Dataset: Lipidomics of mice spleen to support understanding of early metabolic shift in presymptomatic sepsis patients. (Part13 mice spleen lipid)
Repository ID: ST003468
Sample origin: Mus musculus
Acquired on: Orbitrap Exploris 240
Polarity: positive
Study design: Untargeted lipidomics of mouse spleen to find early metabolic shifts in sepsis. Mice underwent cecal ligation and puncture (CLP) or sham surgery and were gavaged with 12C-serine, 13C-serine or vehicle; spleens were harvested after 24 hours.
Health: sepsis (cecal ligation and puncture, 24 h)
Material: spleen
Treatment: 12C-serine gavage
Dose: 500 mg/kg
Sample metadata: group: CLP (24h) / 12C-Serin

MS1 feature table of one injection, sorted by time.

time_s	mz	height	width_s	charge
653	823.641	1.3e6	15	1
654	1119.222	4.6e5	12	1
655	876.267	1.2e6	10	-
655	818.195	9.6e5	11	-
655	822.637	2.3e6	15	-
655	819.193	8.5e5	10	1
656	862.251	4.0e6	9	1
656	855.149	1.4e6	10	1
656	938.250	4.8e5	9	1
657	1104.171	1.8e6	15	1
657	817.193	1.3e6	10	-
657	910.217	1.3e6	11	1
657	877.267	9.8e5	11	-
657	766.536	8.2e5	11	1
657	775.604	7.4e5	22	-
657	742.573	5.7e5	13	1
657	913.216	5.5e5	11	-
657	634.541	6.8e5	10	1
657	1134.197	6.1e5	13	-
657	1133.201	5.3e5	14	-
658	836.617	7.1e5	11	1
659	1160.232	7.5e5	14	1
659	1042.334	6.3e5	22	-
660	1132.201	5.5e5	15	-
661	1163.231	7.2e5	11	1
661	879.246	3.0e6	11	1
663	794.608	6.0e5	11	1
663	878.245	3.8e6	11	-
663	801.162	5.4e5	10	1
665	776.559	7.0e6	12	1
665	774.540	7.1e5	10	1
665	798.541	4.4e5	12	1
667	1178.188	6.3e5	11	1
667	775.254	2.2e6	11	1
668	1181.187	5.1e5	11	1
669	774.253	2.6e6	11	-
669	1024.269	7.6e5	9	1
669	968.206	5.5e6	11	1
670	768.590	9.3e5	14	1
670	777.251	7.8e5	9	-
671	1100.266	4.2e6	25	1
671	1072.235	3.7e6	24	1
671	1088.250	1.6e6	23	1
671	996.237	6.7e5	11	1
672	1086.250	1.6e6	25	-
673	1066.134	7.9e5	22	1
673	1065.133	7.2e5	25	-
674	1087.251	1.7e6	24	-
674	1050.206	1.3e6	25	-
675	838.632	1.5e6	20	-
678	1148.306	1.2e6	11	1
678	824.616	5.3e5	13	1
680	839.635	8.1e5	20	-
680	852.250	9.6e5	21	-
682	778.573	1.9e6	25	1
682	853.250	5.4e5	19	1
683	850.251	1.4e6	57	1
683	1222.325	9.0e5	15	1
684	856.150	2.0e6	12	-
684	835.115	4.5e5	9	-
686	862.251	3.4e6	12	-
686	863.252	3.0e6	12	1
686	817.193	2.8e6	10	1
686	861.238	4.6e5	9	-
686	855.149	2.6e6	12	-
686	857.148	2.1e6	11	1
686	716.286	1.2e6	10	1
686	876.267	7.6e5	12	1
686	860.237	4.6e5	9	-
691	1116.318	4.7e5	11	1
693	1058.256	2.1e6	12	1
694	772.621	2.2e6	19	1
694	878.246	6.2e5	10	1
695	796.622	3.9e6	14	1
695	754.575	1.0e6	12	1
695	1014.265	6.6e5	13	1
696	984.237	6.3e6	13	1
696	658.541	5.1e5	17	1
697	1040.293	6.1e5	10	1
698	1012.266	6.8e5	14	-
700	774.253	2.3e6	20	1
700	822.637	6.9e5	17	1
702	1104.174	8.5e5	21	1
703	1150.305	8.0e5	13	1
704	1072.234	3.1e6	17	1
704	708.512	1.0e6	17	1
704	1100.266	3.2e6	19	1
704	1148.306	6.8e5	14	-
704	722.529	5.4e5	22	-
704	1160.234	4.7e5	15	1
705	702.544	2.2e6	13	1
705	663.454	1.7e6	13	1
705	1149.306	8.0e5	12	-
706	800.617	4.8e5	13	1
707	794.569	1.5e6	11	1
708	1118.222	5.9e5	15	1
708	1065.134	5.4e5	20	1
709	770.570	3.3e6	12	1
709	1086.249	1.3e6	18	1
710	780.590	5.6e5	16	-
711	1050.207	8.8e5	17	-
713	960.361	7.0e5	11	1
716	1190.316	9.5e5	12	-
716	1191.317	1.2e6	11	1
717	1134.255	1.7e6	13	1
718	838.632	2.9e6	14	-
718	1135.330	5.0e5	13	-
718	1164.287	8.5e5	12	1
718	1162.292	6.1e5	12	1
718	840.639	5.2e5	13	1
719	774.540	9.3e5	13	1
720	839.636	1.6e6	13	-
720	1076.273	1.0e6	11	1
720	1132.329	9.0e5	11	1
722	728.230	9.1e5	12	1
722	1106.301	4.8e5	8	1
722	788.269	3.4e6	11	1
725	759.638	3.6e6	14	1
725	1040.298	2.4e6	14	-
726	785.653	1.7e6	13	1
726	990.189	9.4e5	11	-
727	1026.282	3.0e6	12	1
727	1005.167	3.0e6	12	1
727	778.575	2.5e6	14	1
727	991.183	1.1e6	12	1
727	949.200	9.6e5	12	1
728	1041.298	2.2e6	14	1
729	936.270	1.1e6	9	1
729	951.199	7.7e5	10	1
729	1011.250	7.3e5	12	-
729	1010.250	6.3e5	8	-
729	989.184	6.2e5	12	-
729	728.560	5.0e5	24	-
729	782.569	4.9e5	13	-
729	990.237	1.2e6	12	1
730	1009.165	1.2e6	16	1
733	964.301	7.5e5	12	1
733	1100.266	4.4e6	12	1
733	1087.251	1.2e6	12	-
734	784.582	5.5e5	13	-
735	1072.234	2.3e6	14	1
735	1086.250	1.2e6	12	-
735	744.261	5.6e5	12	1
735	1065.133	5.4e5	10	1
736	1088.250	1.1e6	13	1
737	612.219	1.8e6	12	1
737	1149.309	7.1e5	14	1
738	740.266	3.0e6	11	1
739	1163.286	9.7e5	12	1
739	610.221	4.5e6	12	1
739	1134.254	4.2e6	11	1
740	1190.316	1.6e6	12	1
741	1162.285	9.7e5	11	-
741	622.221	6.8e5	11	1
745	834.259	2.3e6	15	1
750	938.284	2.9e6	11	1
750	1010.326	1.3e6	11	1
750	1030.173	5.5e5	14	-
752	893.208	1.6e6	4	-
752	729.563	6.6e5	9	-
752	1028.176	6.5e5	12	-
752	639.496	5.7e5	16	1
752	916.229	7.6e5	13	-
752	1029.177	7.1e5	10	-
753	907.313	8.0e5	9	1
753	308.026	5.7e5	10	-
753	1014.323	4.6e5	9	-
754	299.062	1.9e6	12	-
754	285.010	1.0e6	10	-
754	634.541	9.8e5	18	1
754	1087.251	9.3e5	10	1
754	445.120	8.6e5	12	1
754	894.446	7.6e5	11	-
754	1076.232	5.3e5	8	-
754	281.051	4.8e5	8	-
754	1052.157	4.6e5	12	-
754	934.346	4.0e6	11	1
754	924.327	2.9e6	11	-
754	355.070	2.4e6	11	-
754	816.215	2.3e6	10	1
754	754.574	2.0e6	13	1
754	914.232	1.9e6	14	1
754	933.324	1.6e6	12	-
754	359.028	1.6e6	12	1
754	728.558	1.1e6	11	-
754	203.086	9.9e5	13	-
754	1066.135	5.8e5	12	-
754	429.089	5.5e5	10	-
754	655.470	5.2e5	16	-
754	415.037	5.1e5	10	-
754	463.131	4.8e5	27	-
755	202.078	4.9e6	13	1
755	815.213	2.7e6	10	-
755	894.204	1.7e6	11	1
755	894.147	8.1e5	11	-
755	1067.133	7.2e5	9	-
755	833.653	7.2e5	13	1
755	877.273	5.1e5	13	-
755	225.043	4.7e5	12	-
756	1100.266	4.4e6	11	1
